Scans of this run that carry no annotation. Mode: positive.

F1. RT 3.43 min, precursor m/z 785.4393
227.171, 10%
310.212, 12%
328.223, 9%
359.156, 100%
360.167, 21%
361.155, 12%
399.304, 11%
410.282, 10%
427.287, 11%
785.448, 11%

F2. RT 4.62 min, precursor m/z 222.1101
102.034, 8%
128.046, 7%
130.036, 7%
135.051, 7%
153.044, 12%
171.045, 7%
178.059, 17%
179.059, 100%
181.075, 8%
207.054, 26%

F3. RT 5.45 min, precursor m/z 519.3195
102.063, 10%
159.091, 10%
185.012, 8%
260.116, 9%
260.164, 100%
260.207, 12%
261.169, 21%
264.136, 8%
344.188, 9%
373.272, 9%

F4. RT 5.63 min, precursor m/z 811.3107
100.947, 13%
176.062, 12%
329.070, 12%
351.849, 11%
360.165, 13%
425.133, 100%
425.197, 12%
426.135, 48%
427.129, 22%
638.831, 11%

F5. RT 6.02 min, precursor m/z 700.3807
184.073, 21%
286.180, 100%
286.275, 7%
287.183, 28%
288.291, 21%
289.287, 8%
414.867, 5%
437.195, 11%
438.196, 6%
511.117, 6%

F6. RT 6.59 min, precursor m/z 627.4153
181.126, 12%
217.075, 12%
263.016, 12%
285.184, 13%
295.030, 16%
314.210, 100%
315.226, 13%
371.186, 11%
503.010, 11%
592.261, 11%

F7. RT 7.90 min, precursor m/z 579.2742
105.065, 22%
119.084, 29%
120.086, 17%
129.052, 26%
254.142, 21%
305.241, 17%
306.249, 17%
561.256, 22%
563.276, 25%
579.275, 100%

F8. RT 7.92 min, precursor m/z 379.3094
121.028, 9%
142.991, 13%
182.084, 16%
183.095, 13%
184.075, 16%
189.189, 8%
195.089, 16%
255.113, 10%
377.419, 10%
379.312, 100%

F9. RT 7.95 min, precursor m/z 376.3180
82.944, 47%
91.056, 42%
96.084, 39%
129.127, 45%
135.116, 66%
149.020, 51%
168.075, 45%
182.086, 100%
195.090, 55%
312.329, 45%

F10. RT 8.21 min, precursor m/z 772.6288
160.042, 12%
168.067, 11%
184.071, 100%
195.001, 19%
264.267, 19%
586.541, 12%
627.535, 12%
628.548, 15%
631.556, 16%
676.656, 12%

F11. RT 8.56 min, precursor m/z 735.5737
114.120, 6%
164.005, 6%
184.073, 42%
199.905, 5%
204.085, 9%
239.238, 6%
379.281, 100%
380.284, 46%
381.282, 5%
591.534, 6%

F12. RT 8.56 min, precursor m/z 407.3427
125.007, 7%
133.085, 10%
177.106, 6%
182.992, 5%
184.077, 11%
264.263, 5%
265.269, 12%
278.261, 5%
391.342, 7%
407.341, 100%

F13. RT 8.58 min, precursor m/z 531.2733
49.020, 17%
90.978, 17%
104.059, 18%
119.084, 100%
120.087, 29%
203.108, 16%
252.898, 20%
263.123, 19%
287.121, 19%
309.007, 18%

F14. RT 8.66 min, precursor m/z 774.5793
124.997, 17%
129.061, 9%
135.060, 9%
184.072, 100%
264.272, 31%
328.313, 9%
333.241, 9%
593.559, 11%
633.589, 14%
754.618, 9%

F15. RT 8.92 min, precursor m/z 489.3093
55.069, 12%
87.028, 13%
146.098, 13%
155.015, 14%
161.136, 12%
185.077, 13%
187.149, 12%
210.185, 21%
399.229, 12%
489.312, 100%

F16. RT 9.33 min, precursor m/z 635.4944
117.093, 13%
174.975, 12%
250.178, 100%
250.211, 21%
264.267, 53%
265.192, 13%
265.281, 17%
325.320, 12%
339.285, 17%
358.184, 13%

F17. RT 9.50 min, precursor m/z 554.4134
242.282, 20%
252.268, 20%
264.267, 100%
265.269, 34%
278.288, 20%
282.279, 30%
412.384, 33%
516.513, 21%
534.524, 41%
536.528, 20%

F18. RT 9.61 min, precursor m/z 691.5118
133.083, 13%
184.072, 19%
239.235, 14%
329.238, 12%
500.107, 10%
549.480, 13%
551.500, 19%
552.510, 11%
689.501, 22%
691.509, 100%

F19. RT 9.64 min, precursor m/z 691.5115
143.084, 18%
184.071, 22%
353.063, 18%
405.334, 17%
437.205, 21%
438.201, 18%
505.345, 27%
551.504, 48%
689.499, 46%
691.516, 100%

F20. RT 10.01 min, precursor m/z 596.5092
133.084, 17%
177.114, 20%
252.200, 14%
260.164, 31%
283.269, 14%
309.328, 14%
310.310, 100%
311.312, 26%
312.319, 16%
328.333, 18%

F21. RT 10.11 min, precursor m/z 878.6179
264.268, 53%
272.256, 37%
305.984, 26%
518.492, 62%
519.495, 34%
520.504, 37%
536.505, 100%
537.509, 61%
698.562, 30%
725.560, 22%

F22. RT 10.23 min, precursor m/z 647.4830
150.846, 15%
252.263, 20%
264.269, 57%
265.270, 18%
282.273, 20%
286.226, 15%
484.927, 15%
644.462, 16%
644.535, 18%
647.484, 100%

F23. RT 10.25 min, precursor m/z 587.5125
87.053, 3%
89.056, 3%
178.099, 3%
250.177, 100%
251.182, 16%
310.316, 4%
347.178, 3%
527.350, 6%
545.358, 8%
546.369, 5%

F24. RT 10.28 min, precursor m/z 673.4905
135.076, 12%
137.103, 15%
157.121, 26%
175.143, 13%
203.141, 14%
215.163, 14%
273.208, 11%
670.475, 17%
671.481, 27%
673.497, 100%

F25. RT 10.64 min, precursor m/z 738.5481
120.966, 10%
164.005, 7%
184.076, 6%
239.235, 5%
577.514, 5%
599.500, 13%
697.477, 6%
735.486, 4%
736.479, 4%
738.547, 100%

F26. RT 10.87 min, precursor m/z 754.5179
120.947, 6%
184.073, 100%
283.271, 7%
327.206, 6%
641.503, 6%
709.397, 7%
710.379, 12%
711.380, 7%
712.383, 9%
754.527, 7%

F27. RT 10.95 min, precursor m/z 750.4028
164.005, 21%
184.073, 29%
283.262, 15%
488.799, 13%
619.537, 12%
709.376, 100%
710.383, 41%
711.382, 45%
712.386, 24%
713.366, 11%

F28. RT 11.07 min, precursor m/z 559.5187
133.083, 11%
142.151, 10%
301.265, 9%
311.295, 9%
323.098, 9%
458.282, 10%
475.723, 9%
486.041, 10%
515.311, 11%
559.521, 100%

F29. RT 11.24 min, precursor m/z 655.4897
90.976, 19%
261.218, 22%
319.224, 18%
341.302, 17%
341.346, 15%
420.415, 16%
588.540, 29%
589.533, 33%
590.536, 19%
655.490, 100%

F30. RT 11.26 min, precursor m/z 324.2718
100.017, 22%
112.024, 14%
125.026, 11%
126.037, 10%
136.087, 10%
161.080, 13%
185.074, 10%
190.024, 11%
212.144, 10%
324.271, 100%

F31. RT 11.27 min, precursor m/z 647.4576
137.131, 17%
264.269, 100%
265.264, 21%
277.209, 17%
282.275, 28%
310.312, 18%
615.495, 19%
644.610, 19%
645.545, 24%
647.461, 28%

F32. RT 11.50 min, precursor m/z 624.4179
264.269, 19%
439.203, 49%
440.208, 15%
495.266, 100%
496.267, 36%
551.328, 94%
551.469, 15%
552.328, 25%
607.393, 40%
608.391, 21%

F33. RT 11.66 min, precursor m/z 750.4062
86.094, 15%
145.091, 15%
308.969, 14%
339.289, 13%
577.511, 22%
683.349, 14%
709.380, 100%
710.392, 61%
711.382, 44%
712.373, 37%

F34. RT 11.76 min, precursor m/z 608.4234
219.122, 5%
233.226, 5%
261.163, 5%
279.230, 10%
282.286, 5%
288.948, 7%
297.763, 5%
311.311, 8%
313.319, 5%
608.424, 100%

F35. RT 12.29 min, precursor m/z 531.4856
112.972, 11%
166.089, 16%
183.081, 13%
195.005, 11%
195.066, 14%
260.815, 11%
277.247, 12%
489.407, 12%
528.549, 13%
531.484, 100%

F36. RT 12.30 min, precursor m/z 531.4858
94.082, 17%
120.989, 12%
162.996, 13%
185.156, 13%
226.949, 13%
461.247, 13%
465.338, 13%
528.544, 15%
529.362, 17%
531.484, 100%

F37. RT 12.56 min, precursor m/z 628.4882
90.979, 5%
111.116, 5%
267.155, 5%
313.274, 11%
314.303, 5%
337.275, 6%
342.199, 5%
560.502, 100%
561.504, 33%
562.510, 10%

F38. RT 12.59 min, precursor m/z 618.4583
122.069, 11%
229.960, 10%
242.282, 28%
260.212, 10%
324.291, 12%
560.501, 100%
560.578, 11%
561.505, 48%
562.514, 17%
615.583, 17%

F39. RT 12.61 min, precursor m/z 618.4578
117.089, 11%
204.128, 11%
242.272, 11%
283.297, 13%
353.327, 12%
560.502, 100%
561.509, 38%
571.497, 12%
615.577, 11%
616.574, 25%

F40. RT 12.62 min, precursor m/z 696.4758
146.115, 8%
162.098, 8%
215.099, 7%
425.772, 6%
560.498, 100%
560.581, 6%
561.504, 32%
562.507, 17%
577.515, 6%
694.636, 6%

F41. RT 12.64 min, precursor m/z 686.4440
111.078, 16%
133.087, 14%
135.004, 13%
153.112, 12%
216.923, 12%
277.220, 17%
560.499, 100%
561.504, 31%
562.629, 15%
619.528, 12%

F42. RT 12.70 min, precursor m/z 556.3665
151.096, 28%
177.114, 28%
216.135, 28%
216.918, 51%
272.270, 34%
334.267, 30%
393.284, 29%
553.606, 29%
554.423, 100%
554.566, 37%

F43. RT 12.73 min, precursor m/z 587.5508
87.043, 14%
90.979, 14%
115.961, 15%
137.061, 16%
159.967, 14%
217.928, 15%
246.035, 16%
584.607, 23%
585.620, 16%
587.546, 100%

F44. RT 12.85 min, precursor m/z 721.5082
72.004, 13%
120.967, 15%
131.081, 15%
184.073, 20%
229.136, 13%
417.821, 13%
453.226, 13%
577.524, 37%
578.520, 38%
685.435, 100%

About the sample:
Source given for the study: Homo sapiens
Mass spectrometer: maXis
Preparation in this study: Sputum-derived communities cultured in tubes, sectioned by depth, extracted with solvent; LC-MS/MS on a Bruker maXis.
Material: sputum culture section
Project: 3D WinCF Tubes
